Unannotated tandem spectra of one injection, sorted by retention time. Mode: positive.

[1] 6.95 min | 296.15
strong (>30%): 296.15
medium (5-30%): 83.26 103.28 112.35 129.10 131.04 133.07 160.13 161.05 164.70 167.07 181.22 191.07 221.29 221.92 225.91 244.89 275.97

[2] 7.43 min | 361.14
strong (>30%): 226.07 361.14
medium (5-30%): 106.73 119.05 134.06 136.08 137.06 151.88 153.05 161.06 162.06 227.08 228.08 239.20 315.13 330.80 338.15 343.13

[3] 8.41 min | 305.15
strong (>30%): 305.16
medium (5-30%): 136.13 142.94 144.91 164.98 172.86 191.07 208.89 218.00 245.90 256.90 258.11 263.80 263.91 280.88 284.68 287.05 288.89

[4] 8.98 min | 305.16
strong (>30%): 305.16
medium (5-30%): 85.38 103.47 127.53 159.01 163.02 176.43 212.43 221.29 245.89 249.05 253.13 264.90 264.99 272.49 286.92 303.16 304.84

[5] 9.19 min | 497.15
strong (>30%): 135.07 226.07 359.12 360.13 497.16
medium (5-30%): 71.29 135.66 162.06 180.06 225.09 244.07 269.13 271.11 272.10 335.09 342.92 361.14 423.78

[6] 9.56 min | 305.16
strong (>30%): 305.16
medium (5-30%): 81.77 84.81 112.66 116.70 137.10 161.10 199.43 222.46 237.88 245.90 276.90 277.38 281.92 288.24 289.97 303.13 303.52

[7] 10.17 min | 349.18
strong (>30%): 349.18
medium (5-30%): 89.42 99.85 124.05 169.98 175.14 212.93 233.06 234.88 259.14 292.39 298.07 309.10 322.28 347.07 347.18 347.26 347.58

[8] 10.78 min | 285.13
strong (>30%): 285.13
medium (5-30%): 73.75 130.40 133.08 134.08 138.63 141.32 151.10 153.13 171.98 178.18 200.18 226.94 235.95 262.12 265.03 283.17 285.27

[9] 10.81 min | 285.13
strong (>30%): 285.13
medium (5-30%): 97.89 111.86 118.32 123.11 133.08 139.11 147.15 154.18 180.39 213.08 231.15 233.88 283.19 284.99 285.03 285.20 285.28

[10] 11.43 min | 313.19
strong (>30%): 313.20
medium (5-30%): 249.08 271.15 311.27
weak (<5%): 113.96 129.05 158.97 212.46 219.03 235.07 245.93 250.01 253.87 275.02 289.02 296.25 306.71 311.15

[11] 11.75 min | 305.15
strong (>30%): 305.16
medium (5-30%): 305.29
weak (<5%): 67.81 88.08 118.08 143.53 155.85 162.14 178.33 189.70 251.62 273.42 275.40 280.87 281.91 283.89 287.18 303.31

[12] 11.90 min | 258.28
strong (>30%): 225.38 232.95 244.94 250.35 256.30 258.28
medium (5-30%): 68.55 108.42 138.84 146.18 158.96 167.22 168.93 177.12 185.59 188.08 251.80 258.15

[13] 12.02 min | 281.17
strong (>30%): 281.17
medium (5-30%): 76.33 91.48 133.09 135.65 171.08 212.12 213.92 216.77 226.12 229.04 235.18 239.95 257.33 261.23 279.08 279.13 279.24

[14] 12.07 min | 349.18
strong (>30%): 349.18
medium (5-30%): 145.63 167.43 171.01 172.86 181.05 194.88 214.82 239.94 250.18 266.36 285.88 288.93 295.21 297.10 317.50 347.12 347.17

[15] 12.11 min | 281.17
strong (>30%): 279.09 281.17
medium (5-30%): 81.42 98.21 112.63 145.02 152.12 169.91 171.06 200.62 201.04 206.11 213.93 220.99 232.89 259.64 260.41 279.19

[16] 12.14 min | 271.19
strong (>30%): 271.19
medium (5-30%): 79.36 128.95 131.34 158.96 161.72 170.53 199.91 200.73 210.94 225.53 234.65 236.22 242.40 249.93 260.96 263.23 271.27

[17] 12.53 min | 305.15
strong (>30%): 305.16
medium (5-30%): 65.60 93.69 138.73 140.67 159.36 160.41 186.69 199.03 219.18 219.63 227.88 250.19 263.93 265.86 281.91 287.20 304.88

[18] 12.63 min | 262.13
strong (>30%): 262.14
medium (5-30%): 87.43 88.02 104.28 127.08 145.36 156.29 174.44 192.44 192.86 197.86 201.10 233.76 240.63 257.84 260.06 262.18 262.23

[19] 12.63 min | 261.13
strong (>30%): 261.13
medium (5-30%): 261.19
weak (<5%): 83.17 86.53 118.79 122.08 130.09 143.99 151.53 156.54 189.95 206.14 221.22 225.89 226.28 235.62 245.13 259.15

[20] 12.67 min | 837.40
strong (>30%): 837.41
medium (5-30%): 66.45 173.11 186.08 236.20 309.19 423.86 444.08 514.31 525.07 527.16 551.18 622.45 647.73 676.38 834.38 837.32 837.55

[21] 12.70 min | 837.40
strong (>30%): 837.41
medium (5-30%): 219.21 226.09 226.95 326.15 346.17 513.31 675.35 675.39 676.37 698.72 835.36 837.26

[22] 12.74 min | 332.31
strong (>30%): 332.32
medium (5-30%): 118.09 189.08 215.10 230.11 234.75 237.25 244.10 265.17 277.84 284.30 288.30 306.05 317.52 330.20 332.38
weak (<5%): 119.09

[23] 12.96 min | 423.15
strong (>30%): 423.15
medium (5-30%): 69.49 118.91 125.14 154.13 213.11 239.16 243.15 257.13 285.87 286.14 301.20 341.90 347.38 369.60 394.65 421.24 423.25

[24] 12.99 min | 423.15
strong (>30%): 423.16
medium (5-30%): 83.79 214.07 225.10 227.12 242.14 251.12 267.62 286.13 293.39 322.17 342.73 351.13 353.12 374.23 419.24 421.25 423.22

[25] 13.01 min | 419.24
strong (>30%): 419.24
medium (5-30%): 95.25 116.70 122.06 201.36 282.15 315.03 332.99 361.89 396.14 416.79
weak (<5%): 83.97 137.83 232.27 323.86 361.14 396.97 419.05

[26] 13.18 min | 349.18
strong (>30%): 349.18
medium (5-30%): 128.07 155.01 163.07 233.07 247.00 261.13 281.14 286.18 286.92 291.36 296.48 347.18 347.33 348.98 349.24 349.29

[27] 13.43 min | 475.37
strong (>30%): 249.18
medium (5-30%): 52.65 58.58 63.65 87.29 92.27 136.78 156.91 162.87 234.02 236.25 244.83 249.09 250.18 251.19 260.95 475.36 475.67

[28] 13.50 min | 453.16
strong (>30%): 453.16
medium (5-30%): 142.09 159.97 183.58 215.59 239.16 241.16 274.08 312.59 313.81 345.34 369.81 399.30 408.05 408.91 416.03 420.41 453.33

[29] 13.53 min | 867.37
strong (>30%): 453.17 454.17
medium (5-30%): 455.17
weak (<5%): 452.14 456.17 457.17

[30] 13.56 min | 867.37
strong (>30%): 453.17 454.17
medium (5-30%): 437.19 455.17
weak (<5%): 202.38 434.12 438.21 456.17 457.18

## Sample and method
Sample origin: Peltigera hymenina (lichen)
MS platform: maXis
Extract: 50:50 acetonitrile/water
Method: UHPLC C18, Maxis Q-TOF, positive ESI
Material: lichen surface scrape
Dataset: Peltigera sp Lichen Average Surface Scrape
MassIVE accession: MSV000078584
